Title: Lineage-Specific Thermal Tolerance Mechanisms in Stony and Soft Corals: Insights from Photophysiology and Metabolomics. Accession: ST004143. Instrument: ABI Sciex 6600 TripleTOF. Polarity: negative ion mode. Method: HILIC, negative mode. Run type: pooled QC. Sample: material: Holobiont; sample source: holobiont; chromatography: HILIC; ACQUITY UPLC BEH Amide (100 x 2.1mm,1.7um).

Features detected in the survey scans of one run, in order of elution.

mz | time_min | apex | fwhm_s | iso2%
293.081 | 6.77 | 3.1e3 | 5 | -
172.957 | 6.79 | 6.7e3 | 25 | -
154.947 | 6.79 | 6.3e3 | 23 | -
194.905 | 6.80 | 1.9e4 | 9 | -
61.989 | 6.80 | 1.6e4 | 41 | -
195.905 | 6.80 | 2.8e3 | 7 | -
265.147 | 6.81 | 2.7e4 | 30 | 5
236.991 | 6.81 | 2.8e3 | 29 | -
456.802 | 6.82 | 5.1e3 | 4 | -
487.190 | 6.82 | 3.3e3 | 9 | -
238.882 | 6.82 | 3.2e3 | 5 | -
576.748 | 6.82 | 2.2e3 | 4 | -
336.856 | 6.83 | 6.5e3 | 4 | -
136.939 | 6.83 | 4.0e3 | 4 | -
176.933 | 6.83 | 3.5e3 | 5 | -
450.789 | 6.83 | 3.4e3 | 3 | -
292.895 | 6.83 | 2.4e3 | 3 | -
98.956 | 6.84 | 4.2e4 | 4 | -
314.864 | 6.84 | 1.9e4 | 3 | -
216.908 | 6.84 | 1.9e4 | 3 | -
196.923 | 6.84 | 1.6e4 | 3 | -
330.841 | 6.84 | 1.1e4 | 3 | -
236.883 | 6.84 | 9.6e3 | 3 | -
97.959 | 6.84 | 7.1e3 | 4 | -
434.812 | 6.84 | 7.0e3 | 4 | -
178.950 | 6.84 | 6.9e3 | 4 | 14
118.941 | 6.84 | 6.9e3 | 4 | -
316.860 | 6.84 | 5.0e3 | 2 | -
156.926 | 6.84 | 4.4e3 | 4 | -
176.916 | 6.84 | 4.1e3 | 3 | -
96.659 | 6.84 | 4.0e3 | 3 | -
232.876 | 6.84 | 3.6e3 | 3 | -
81.952 | 6.84 | 2.4e3 | 3 | -
174.937 | 6.85 | 3.6e4 | 5 | -
152.917 | 6.86 | 2.1e3 | 4 | -
175.936 | 6.86 | 2.3e3 | 4 | -
487.186 | 6.87 | 2.4e3 | 7 | -
606.071 | 6.88 | 2.0e4 | 4 | -
252.914 | 6.88 | 1.5e4 | 4 | -
593.052 | 6.88 | 7.9e3 | 2 | -
